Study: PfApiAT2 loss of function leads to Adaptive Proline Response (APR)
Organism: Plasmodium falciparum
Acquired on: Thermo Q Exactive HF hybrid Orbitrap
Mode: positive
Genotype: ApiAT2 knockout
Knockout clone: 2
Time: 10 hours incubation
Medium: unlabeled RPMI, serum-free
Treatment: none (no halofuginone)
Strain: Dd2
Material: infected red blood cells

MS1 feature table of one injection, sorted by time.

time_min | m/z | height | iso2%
4.37 | 654.148 | 2.8e5 | -
4.37 | 669.179 | 1.7e6 | -
4.37 | 614.180 | 4.8e5 | -
4.39 | 146.980 | 3.5e5 | -
4.40 | 670.182 | 6.6e5 | -
4.40 | 618.181 | 5.5e5 | -
4.40 | 107.070 | 3.2e5 | -
4.40 | 254.069 | 2.8e5 | -
4.40 | 104.107 | 3.1e5 | -
4.40 | 214.079 | 2.9e5 | -
4.46 | 339.118 | 4.8e5 | -
4.47 | 124.087 | 2.8e6 | -
4.47 | 187.218 | 8.9e5 | -
4.47 | 83.576 | 5.5e5 | -
4.47 | 206.081 | 2.7e5 | -
4.48 | 186.207 | 3.2e5 | -
4.49 | 186.235 | 3.6e5 | -
4.49 | 74.096 | 3.2e6 | -
4.49 | 186.213 | 1.8e6 | -
4.49 | 128.143 | 2.8e5 | -
4.50 | 700.425 | 3.9e5 | -
4.50 | 335.333 | 3.0e5 | -
4.50 | 334.343 | 3.0e5 | -
4.54 | 186.207 | 4.3e5 | -
4.54 | 104.107 | 2.8e5 | -
4.54 | 187.218 | 9.2e5 | -
4.54 | 83.576 | 6.5e5 | -
4.54 | 353.047 | 3.6e5 | -
4.54 | 86.096 | 4.2e5 | -
4.55 | 214.079 | 3.0e5 | -
4.56 | 186.213 | 2.1e6 | -
4.56 | 141.000 | 1.9e6 | -
4.59 | 186.238 | 3.5e5 | -
4.60 | 186.213 | 2.4e6 | -
4.60 | 83.576 | 7.5e5 | -
4.60 | 220.081 | 4.8e5 | -
4.61 | 150.055 | 2.3e6 | -
4.61 | 190.071 | 4.3e5 | -
4.61 | 216.096 | 2.9e5 | -
4.62 | 186.213 | 2.7e6 | -
4.62 | 139.050 | 5.1e5 | -
4.62 | 187.218 | 1.3e6 | -
4.62 | 335.292 | 4.6e5 | -
4.62 | 713.064 | 3.4e5 | -
4.62 | 393.049 | 2.7e5 | -
4.63 | 362.341 | 8.0e5 | -
4.64 | 284.347 | 4.2e5 | -
4.64 | 187.218 | 1.3e6 | -
4.65 | 182.081 | 1.4e6 | -
4.65 | 83.576 | 1.2e6 | -
4.65 | 455.287 | 3.5e5 | -
4.65 | 326.377 | 4.9e5 | -
4.65 | 335.008 | 2.8e5 | -
4.65 | 348.325 | 2.7e5 | -
4.66 | 270.315 | 7.0e5 | -
4.66 | 298.346 | 3.6e5 | -
4.66 | 83.827 | 3.1e5 | -
4.67 | 242.284 | 1.9e6 | -
4.67 | 335.339 | 2.7e5 | -
4.67 | 360.362 | 2.1e6 | -
4.67 | 83.576 | 1.2e6 | -
4.67 | 118.065 | 1.2e6 | -
4.67 | 337.319 | 9.0e5 | -
4.67 | 350.305 | 8.5e5 | -
4.67 | 599.502 | 6.3e5 | -
4.67 | 286.273 | 3.8e5 | -
4.67 | 338.340 | 3.5e5 | -
4.67 | 333.618 | 2.9e5 | -
4.68 | 151.058 | 5.1e5 | -
4.68 | 601.518 | 9.0e5 | -
4.68 | 256.299 | 5.2e5 | -
4.68 | 334.277 | 4.3e5 | -
4.68 | 391.053 | 2.8e5 | -
4.69 | 160.022 | 3.9e5 | -
4.69 | 98.512 | 3.0e5 | -
4.69 | 334.293 | 1.1e6 | -
4.70 | 102.128 | 1.0e6 | -
4.71 | 83.576 | 8.0e5 | -
4.71 | 603.533 | 4.9e5 | -
4.71 | 446.053 | 8.4e5 | -
4.71 | 368.424 | 5.5e5 | -
4.71 | 477.300 | 5.5e5 | -
4.71 | 359.305 | 4.7e5 | -
4.71 | 529.833 | 4.2e5 | -
4.71 | 234.221 | 3.7e5 | -
4.71 | 179.041 | 3.2e5 | -
4.71 | 575.502 | 2.7e5 | -
4.71 | 313.273 | 2.7e5 | -
4.72 | 200.237 | 5.2e5 | -
4.72 | 328.320 | 4.4e5 | -
4.72 | 272.294 | 3.1e5 | -
4.72 | 316.284 | 3.0e5 | -
4.73 | 184.206 | 3.0e5 | -
4.74 | 187.218 | 2.3e6 | -
4.74 | 348.289 | 1.9e6 | -
4.74 | 409.409 | 1.4e6 | -
4.74 | 330.299 | 1.4e6 | -
4.74 | 340.046 | 1.1e6 | -
4.74 | 185.934 | 8.0e5 | -
4.74 | 186.512 | 7.8e5 | -
4.74 | 336.052 | 6.8e5 | -
4.74 | 529.331 | 6.3e5 | -
4.74 | 448.050 | 6.1e5 | -
4.74 | 218.211 | 5.7e5 | -
4.74 | 142.159 | 4.9e5 | -
4.74 | 342.043 | 4.0e5 | -
4.74 | 744.450 | 3.8e5 | -
4.74 | 314.305 | 3.5e5 | -
4.74 | 442.058 | 3.5e5 | -
4.74 | 391.053 | 3.1e5 | -
4.74 | 177.043 | 3.0e5 | -
4.74 | 497.059 | 3.0e5 | -
4.75 | 377.145 | 4.8e5 | -
4.75 | 408.415 | 1.1e6 | -
4.75 | 187.221 | 8.1e5 | -
4.75 | 86.096 | 1.3e6 | -
4.76 | 128.143 | 6.6e5 | -
4.76 | 244.263 | 9.4e5 | -
4.77 | 477.802 | 3.1e5 | -
4.77 | 551.846 | 3.1e5 | -
4.78 | 312.362 | 3.7e5 | -
4.78 | 230.247 | 4.8e5 | -
4.79 | 102.128 | 1.9e6 | -
4.80 | 71.081 | 3.6e5 | -
4.80 | 239.148 | 7.8e5 | -
4.80 | 367.237 | 4.2e5 | -
4.80 | 381.253 | 3.5e5 | -
4.81 | 116.034 | 9.2e5 | -
4.81 | 477.300 | 4.0e5 | -
4.81 | 214.099 | 2.9e5 | -
4.82 | 144.174 | 2.8e5 | -
4.83 | 144.982 | 1.7e6 | 50
4.83 | 200.201 | 9.3e5 | -
4.84 | 199.032 | 4.0e5 | -
4.84 | 131.045 | 3.9e5 | -
4.84 | 159.040 | 1.9e6 | -
4.84 | 116.034 | 1.2e6 | -
4.84 | 88.039 | 1.2e6 | -
4.84 | 274.274 | 2.9e5 | -
4.84 | 299.313 | 2.7e5 | -
4.85 | 138.042 | 1.3e6 | -
4.85 | 298.310 | 1.4e6 | -
4.85 | 228.268 | 1.1e6 | -
4.85 | 300.325 | 3.7e5 | -
4.86 | 119.035 | 3.4e5 | -
4.87 | 158.096 | 7.8e5 | -
4.87 | 261.130 | 2.7e5 | -
4.88 | 109.084 | 5.7e5 | -
4.88 | 100.112 | 2.9e5 | -
4.88 | 230.140 | 1.8e6 | -
4.88 | 175.071 | 8.3e5 | -
4.88 | 551.847 | 3.2e5 | -
4.88 | 144.138 | 3.1e5 | -
4.88 | 159.027 | 8.0e5 | -
4.89 | 119.035 | 5.7e5 | -
4.89 | 146.154 | 7.0e5 | -
4.89 | 551.345 | 4.0e5 | -
4.91 | 119.035 | 4.9e5 | -
4.91 | 110.035 | 4.5e5 | -
4.91 | 182.103 | 3.9e5 | -
4.92 | 102.128 | 3.2e6 | -
4.92 | 138.042 | 2.9e6 | -
4.92 | 189.087 | 2.8e5 | -
4.92 | 165.113 | 8.0e5 | -
4.92 | 788.477 | 4.4e5 | -
4.92 | 139.052 | 2.7e5 | -
4.93 | 109.084 | 5.7e5 | -
4.95 | 288.289 | 6.3e5 | -
4.95 | 258.279 | 4.5e5 | -
4.96 | 118.065 | 7.8e5 | -
4.96 | 111.092 | 2.8e5 | -
4.96 | 196.094 | 5.4e5 | -
4.96 | 137.041 | 8.4e5 | -
4.97 | 119.035 | 4.2e5 | -
4.97 | 142.122 | 2.8e5 | -
4.99 | 122.097 | 1.8e6 | -
4.99 | 137.041 | 6.6e5 | -
4.99 | 83.060 | 6.4e5 | -
5.02 | 125.090 | 3.9e5 | -
5.02 | 214.081 | 3.2e5 | -
5.03 | 101.071 | 4.2e5 | -
5.03 | 83.060 | 5.5e5 | -
5.04 | 491.422 | 4.0e5 | -
5.04 | 742.537 | 3.7e5 | 26
5.04 | 463.391 | 2.1e6 | 5
5.04 | 101.071 | 5.1e5 | -
5.04 | 718.537 | 3.3e5 | -
5.05 | 435.359 | 3.1e6 | 5
5.05 | 522.439 | 3.3e5 | -
5.06 | 164.092 | 7.7e5 | -
5.06 | 494.408 | 6.0e5 | -
5.06 | 573.860 | 3.4e5 | -
5.06 | 150.076 | 3.1e5 | -
5.06 | 623.502 | 2.0e6 | -
5.06 | 651.533 | 1.8e6 | -
5.06 | 653.549 | 1.3e6 | 17
5.06 | 649.518 | 4.5e5 | -
5.07 | 339.289 | 1.9e6 | -
5.07 | 797.530 | 1.1e6 | -
5.07 | 795.514 | 6.7e5 | -
